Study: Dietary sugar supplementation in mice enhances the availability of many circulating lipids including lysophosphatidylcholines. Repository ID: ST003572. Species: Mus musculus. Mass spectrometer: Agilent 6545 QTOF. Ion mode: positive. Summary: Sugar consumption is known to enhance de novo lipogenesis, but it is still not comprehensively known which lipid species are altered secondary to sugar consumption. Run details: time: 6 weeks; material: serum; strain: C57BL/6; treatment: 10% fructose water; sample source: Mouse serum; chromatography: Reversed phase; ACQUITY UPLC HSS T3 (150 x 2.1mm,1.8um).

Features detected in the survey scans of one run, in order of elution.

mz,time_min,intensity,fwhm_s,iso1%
1179.7,17.53,6.0e2,6,77
742.5,17.53,4.8e2,5,-
727.5,17.53,2.9e2,4,-
1180.2,17.53,9.1e2,6,30
869.7,17.53,8.7e2,7,-
859.6,17.53,5.3e2,7,-
775.4,17.53,4.7e2,9,-
716.4,17.54,4.0e2,5,-
616.5,17.54,3.8e2,8,-
1169.7,17.54,2.8e2,6,-
726.5,17.55,6.1e2,9,-
283.3,17.55,4.7e2,2,-
1167.2,17.55,4.0e2,3,-
1167.7,17.55,3.4e2,4,-
1155.7,17.55,3.4e2,7,-
774.9,17.56,6.8e2,8,58
594.5,17.56,4.1e2,5,-
848.6,17.56,3.2e2,5,-
858.6,17.57,1.0e3,11,-
493.4,17.58,3.5e2,4,-
159.0,17.58,3.2e2,2,-
761.9,17.58,4.6e2,7,-
1156.7,17.59,3.2e2,4,-
492.4,17.61,8.7e2,7,-
751.6,17.62,1.3e3,2,42
729.6,17.62,5.9e2,2,-
1155.2,17.62,4.3e2,4,-
660.5,17.62,3.3e2,15,-
369.4,17.62,3.1e2,7,-
820.6,17.63,1.1e3,9,-
844.7,17.63,6.5e2,14,68
1619.2,17.63,2.6e2,3,-
984.5,17.63,9.3e2,14,-
795.6,17.63,4.6e2,20,-
718.5,17.63,3.6e2,5,-
796.1,17.64,4.5e2,8,-
766.6,17.64,3.4e2,5,-
821.1,17.65,1.2e3,6,-
830.6,17.65,4.9e2,10,-
1213.4,17.65,3.9e2,6,-
1537.2,17.65,3.4e2,4,-
798.1,17.66,1.0e3,8,-
797.6,17.66,9.7e2,8,58
1244.4,17.66,3.4e2,4,-
1201.9,17.67,1.3e3,6,54
1214.4,17.67,4.7e2,6,-
1213.9,17.67,4.4e2,6,62
1572.2,17.67,1.2e3,6,83
1201.4,17.67,7.9e2,7,118
1594.2,17.68,1.0e3,7,110
1006.5,17.70,7.4e2,13,55
790.6,17.71,7.0e2,4,-
909.5,17.71,3.2e2,6,-
866.5,17.72,1.6e3,14,61
826.6,17.72,6.2e2,11,50
682.5,17.72,5.3e2,6,51
687.5,17.72,4.1e2,8,-
894.6,17.72,1.4e3,14,37
985.6,17.72,5.9e2,12,-
907.6,17.72,3.1e2,6,-
936.6,17.72,3.0e2,2,-
869.5,17.72,2.9e2,9,-
944.6,17.73,7.3e2,14,-
848.6,17.73,5.1e2,8,-
1028.5,17.73,3.9e2,11,67
917.6,17.73,3.8e2,9,-
822.1,17.73,2.7e2,3,-
704.5,17.73,2.6e2,8,-
520.5,17.74,5.7e2,6,-
538.5,17.75,1.0e3,5,37
818.6,17.76,8.9e2,11,76
625.6,17.76,5.7e2,6,46
791.5,17.77,9.0e2,6,-
945.6,17.77,4.0e2,11,-
848.6,17.77,6.6e2,7,-
484.4,17.79,4.1e2,47,-
855.7,17.79,3.8e2,3,-
1271.5,17.81,2.9e2,3,-
774.6,17.82,4.7e2,10,-
603.4,17.82,3.6e2,5,-
752.6,17.83,7.6e2,6,-
220.9,17.84,7.0e2,10,-
807.6,17.84,2.7e2,3,-
335.2,17.85,5.5e2,6,-
820.6,17.85,3.4e2,6,-
283.3,17.86,8.0e2,32,-
264.9,17.86,3.9e2,13,-
643.3,17.87,9.9e2,5,46
627.3,17.87,8.9e2,5,40
608.3,17.87,8.4e2,6,-
748.5,17.87,4.7e2,10,-
159.0,17.87,4.3e2,22,-
242.9,17.88,6.7e2,17,-
687.6,17.88,4.7e2,4,-
824.6,17.88,3.2e2,9,-
673.6,17.89,1.3e3,4,40
820.6,17.89,6.9e2,4,-
744.5,17.90,8.3e2,3,-
616.5,17.90,3.8e2,18,-
608.5,17.91,7.7e2,4,36
586.5,17.91,7.4e2,7,-
858.6,17.92,5.2e2,9,-
227.0,17.92,3.3e2,2,-
792.6,17.93,3.9e2,26,-
672.4,17.93,2.9e2,7,-
744.6,17.94,1.4e3,5,44
446.4,17.94,5.9e2,10,-
820.6,17.95,1.1e3,4,-
796.6,17.95,5.3e2,25,-
766.5,17.96,7.5e2,8,45
704.5,17.97,3.7e2,14,-
920.6,17.97,4.4e2,11,-
936.6,17.97,3.3e2,15,-
1032.5,17.97,2.8e2,3,-
821.6,17.99,5.7e2,6,-
796.6,17.99,4.7e2,7,-
507.4,17.99,4.5e2,9,-
766.6,17.99,3.4e2,8,-
919.6,18.00,9.3e2,9,-
850.6,18.00,4.7e2,11,62
902.6,18.01,1.2e3,8,45
838.6,18.01,4.6e2,13,-
774.6,18.01,9.7e2,9,68
765.6,18.03,1.2e3,10,-
360.4,18.03,7.8e2,7,-
679.5,18.03,5.2e2,12,-
613.5,18.03,3.4e2,5,-
614.5,18.03,2.5e2,2,-
824.6,18.04,6.2e2,3,-
564.5,18.04,4.5e2,5,-
752.6,18.04,4.1e2,6,-
652.6,18.04,3.4e2,2,-
820.5,18.05,1.7e3,6,48
774.6,18.05,8.7e2,4,42
664.5,18.05,8.1e2,6,-
658.5,18.05,8.0e2,5,45
761.6,18.05,7.6e2,4,-
790.6,18.05,5.4e2,9,-
607.5,18.05,4.4e2,5,-
846.6,18.05,3.9e2,5,-
663.5,18.06,1.6e3,5,29
864.6,18.06,2.7e2,4,-
563.5,18.06,1.1e3,6,-
863.7,18.06,6.3e2,6,52
832.6,18.06,5.6e2,4,-
888.5,18.06,4.6e2,4,-
744.6,18.06,4.1e2,6,-
748.6,18.06,4.0e2,5,-
428.4,18.06,3.4e2,7,-
784.6,18.06,3.0e2,6,-
878.7,18.07,3.1e2,3,-
608.5,18.07,2.7e2,3,-
1470.9,18.08,1.4e3,6,66
824.6,18.08,9.5e2,7,50
769.4,18.08,6.8e2,9,-
794.6,18.08,4.9e2,8,56
769.9,18.08,3.5e2,6,-
1492.9,18.09,1.2e3,6,86
585.5,18.09,7.6e2,6,-
567.4,18.09,6.3e2,13,-
528.4,18.09,4.4e2,51,-
369.4,18.10,8.4e2,12,-
1494.9,18.10,5.8e2,6,-
720.6,18.10,4.5e2,7,-
768.9,18.11,8.7e2,6,-
1109.7,18.13,5.6e2,5,76
529.5,18.14,3.8e2,5,-
535.4,18.16,3.2e2,4,-
746.6,18.18,1.5e3,12,43
761.6,18.18,4.7e2,22,-
227.0,18.18,4.4e2,4,-
806.6,18.19,2.8e2,21,-
660.5,18.21,4.4e2,40,-
562.5,18.21,4.0e2,5,-
764.6,18.21,4.9e2,9,-
450.4,18.21,4.3e2,6,-
890.5,18.22,3.7e2,6,-
832.6,18.22,2.9e2,3,-
810.6,18.23,8.7e2,8,-
768.6,18.23,3.4e2,10,-
822.5,18.24,1.7e3,7,45
805.6,18.24,4.4e2,2,-
770.6,18.24,2.8e2,2,-
759.6,18.25,5.4e2,15,-
865.7,18.25,4.6e2,5,-
429.4,18.25,4.1e2,12,-
907.5,18.25,3.5e2,3,-
936.6,18.25,3.2e2,5,-
585.4,18.26,3.6e2,5,-
801.6,18.27,9.1e2,9,-
634.5,18.27,4.2e2,3,-
686.6,18.27,3.8e2,3,-
159.0,18.28,4.1e2,15,-
784.6,18.28,3.9e2,6,-
639.5,18.29,1.4e3,6,41
655.5,18.29,5.0e2,5,-
822.6,18.29,4.8e2,4,-
800.6,18.30,1.7e3,8,-
802.6,18.30,3.1e2,6,-
636.6,18.30,2.7e2,3,-
283.3,18.30,8.5e2,13,-
634.5,18.30,6.6e2,3,46
702.5,18.30,4.2e2,7,-
822.6,18.31,3.1e2,7,-
838.6,18.33,6.2e2,8,-
788.6,18.33,3.5e2,2,-
575.5,18.35,4.6e2,7,-
1096.0,18.35,3.2e2,4,-
748.6,18.35,2.9e2,15,-
797.6,18.36,4.6e2,4,-
413.4,18.36,4.1e2,4,-
581.6,18.36,3.8e2,8,-
595.6,18.37,2.9e2,2,-
796.5,18.40,1.1e3,6,62
839.6,18.40,3.7e2,11,-
864.5,18.40,4.2e2,6,60
763.6,18.43,5.9e2,12,-
784.6,18.43,4.0e2,15,-
549.4,18.43,3.9e2,2,-
704.5,18.45,4.1e2,25,-
762.6,18.45,1.4e3,11,-
785.6,18.45,3.6e2,4,-
686.6,18.45,3.6e2,4,-
663.5,18.47,5.5e2,7,61
227.0,18.47,4.0e2,13,-
264.9,18.48,4.8e2,24,-
772.6,18.51,3.8e2,5,-
980.6,18.51,2.7e2,4,-
778.7,18.53,5.5e2,9,-
895.6,18.54,6.2e2,11,-
748.5,18.54,3.5e2,11,-
569.5,18.55,6.5e2,6,-
1508.9,18.55,4.8e2,6,-
826.6,18.55,4.1e2,7,-
868.6,18.55,3.9e2,10,-
1506.9,18.55,1.2e3,6,86
878.6,18.55,7.3e2,13,59
529.5,18.56,1.4e3,6,46
570.5,18.56,4.5e2,8,-
833.7,18.57,1.4e3,6,49
775.9,18.57,1.1e3,7,-
1484.9,18.57,1.0e3,7,84
776.4,18.57,7.3e2,8,-
798.5,18.57,7.3e2,7,46
936.6,18.57,3.6e2,6,-
776.6,18.58,1.5e3,7,59
484.4,18.58,3.4e2,24,-
841.7,18.58,3.2e2,2,-
761.6,18.58,2.9e2,6,-
538.5,18.58,2.6e2,3,-
705.5,18.59,6.0e2,6,-
684.6,18.60,9.3e2,6,59
728.6,18.60,8.9e2,6,54
780.6,18.60,8.2e2,6,50
776.9,18.60,4.5e2,7,-
772.6,18.60,4.1e2,2,-
785.6,18.60,3.7e2,11,-
791.6,18.60,5.0e2,10,61
802.6,18.60,5.0e2,6,-
283.3,18.63,7.2e2,26,-
896.6,18.63,3.3e2,9,-
660.5,18.64,4.3e2,16,-
284.3,18.64,3.1e2,3,-
838.6,18.64,3.8e2,4,-
501.4,18.64,3.5e2,5,-
672.4,18.64,3.1e2,3,-
704.5,18.64,3.0e2,19,-
374.4,18.66,4.1e2,4,-
814.6,18.67,9.4e2,19,-
528.4,18.67,3.7e2,9,-
429.4,18.69,5.4e2,13,-
338.3,18.69,4.8e2,85,-
815.6,18.69,4.3e2,21,-
264.9,18.69,3.8e2,7,-
936.6,18.70,3.0e2,5,-
580.4,18.73,7.0e2,5,40
836.6,18.73,4.1e2,13,-
730.6,18.74,1.1e3,6,42
159.0,18.74,4.4e2,9,-
784.6,18.75,4.9e2,6,-
616.5,18.75,4.7e2,61,-
774.5,18.76,4.4e2,6,-
804.6,18.77,1.1e3,5,-
756.6,18.77,8.7e2,7,60
782.6,18.77,3.9e2,15,-
805.6,18.79,4.8e2,7,-
520.5,18.81,3.9e2,4,-
794.6,18.82,5.0e2,7,-
722.5,18.83,1.5e3,9,36
1365.9,18.83,7.2e2,6,-
770.4,18.83,5.6e2,5,-
743.4,18.84,3.9e2,6,-
608.4,18.84,3.7e2,3,-
1325.9,18.84,6.5e2,4,104
792.6,18.85,1.7e3,6,48
1363.9,18.86,1.6e3,6,91
1366.9,18.86,3.4e2,3,-
607.4,18.87,6.5e2,6,-
944.7,18.87,4.6e2,6,-
760.6,18.87,4.2e2,12,-
284.3,18.87,3.0e2,9,-
661.6,18.90,3.9e2,5,-
588.5,18.94,8.1e2,6,37
799.7,18.94,4.4e2,8,-
808.7,18.94,8.8e2,5,55
566.6,18.94,4.1e2,4,-
802.6,18.94,3.9e2,4,-
665.5,18.95,1.4e3,5,36
660.6,18.95,7.4e2,6,-
554.5,18.96,3.9e2,6,-
610.2,18.96,3.3e2,4,-
892.5,18.97,3.3e2,15,-
936.6,18.98,2.9e2,7,-
716.4,18.98,4.2e2,16,-
805.6,18.98,3.6e2,3,-
559.4,18.99,7.3e2,6,45
216.9,18.99,2.4e2,3,-
631.5,19.03,6.3e2,6,-
810.6,19.03,3.7e2,13,-
575.5,19.04,2.8e2,3,-
610.5,19.05,1.1e3,6,48
866.7,19.08,1.1e3,6,59
844.7,19.08,6.7e2,6,-
840.7,19.10,4.3e2,6,-
159.0,19.10,3.9e2,14,-
624.6,19.10,3.4e2,3,-
779.7,19.11,7.1e2,2,-
288.9,19.11,3.8e2,14,-
852.6,19.11,2.6e2,4,-
714.6,19.13,1.7e3,6,-
793.8,19.13,3.2e2,4,-
831.6,19.13,3.1e2,5,-
826.6,19.14,1.3e3,7,56
657.5,19.15,1.2e3,6,36
674.6,19.15,7.3e2,6,58
849.6,19.15,4.1e2,4,-
284.3,19.15,2.8e2,3,-
575.4,19.17,3.0e2,4,-
638.6,19.18,1.2e3,5,36
848.5,19.18,6.9e2,8,-
766.6,19.18,6.2e2,7,-
573.4,19.18,6.1e2,6,-
652.6,19.18,5.4e2,5,-
799.7,19.18,3.1e2,4,-
908.6,19.18,3.0e2,2,-
220.9,19.18,5.1e2,12,-
786.6,19.18,3.3e2,14,-
788.6,19.19,3.3e2,4,-
484.4,19.20,3.6e2,26,-
722.5,19.21,4.0e2,5,-
810.6,19.23,2.7e2,4,-
264.9,19.25,4.2e2,19,-
793.7,19.26,5.3e2,9,65
779.8,19.27,1.1e3,7,-
782.6,19.27,4.7e2,7,-
832.6,19.27,4.3e2,6,-
828.7,19.28,4.0e2,5,-
674.6,19.28,1.2e3,5,46
788.6,19.28,3.8e2,6,-
828.6,19.29,1.5e3,7,-
818.7,19.29,8.4e2,7,59
564.4,19.29,6.1e2,4,-
793.8,19.30,6.3e2,4,-
704.5,19.30,3.4e2,26,-
792.6,19.31,7.6e2,3,-
850.7,19.31,7.5e2,6,52
796.7,19.31,4.4e2,8,-
829.6,19.32,8.2e2,7,-
741.6,19.32,8.1e2,7,49
850.6,19.32,7.4e2,9,54
851.6,19.32,4.8e2,6,-
825.7,19.34,4.3e2,8,-
288.9,19.34,3.1e2,5,-
824.6,19.36,4.4e2,13,-
936.6,19.37,3.5e2,12,-
284.3,19.38,2.8e2,2,-
660.5,19.39,4.4e2,53,-
704.5,19.39,3.5e2,7,-
700.4,19.39,2.6e2,2,-
528.4,19.40,4.9e2,40,-
815.7,19.42,9.7e2,10,-
781.6,19.42,7.1e2,6,-
903.7,19.42,5.6e2,8,58
892.5,19.42,4.1e2,27,62
824.7,19.44,3.5e2,7,-
920.6,19.45,3.6e2,7,-
780.6,19.46,1.4e3,6,-
802.6,19.46,7.8e2,7,50
283.3,19.48,4.4e2,2,-
818.6,19.48,4.3e2,6,-
787.7,19.49,8.8e2,7,47
848.7,19.49,6.0e2,5,40
654.7,19.49,6.0e2,7,-
744.6,19.49,4.5e2,5,-
822.6,19.50,5.4e2,7,62
809.6,19.50,3.9e2,9,68
609.6,19.50,3.1e2,3,-
548.5,19.51,4.7e2,6,-
743.6,19.52,8.4e2,31,-
788.6,19.52,4.0e2,5,-
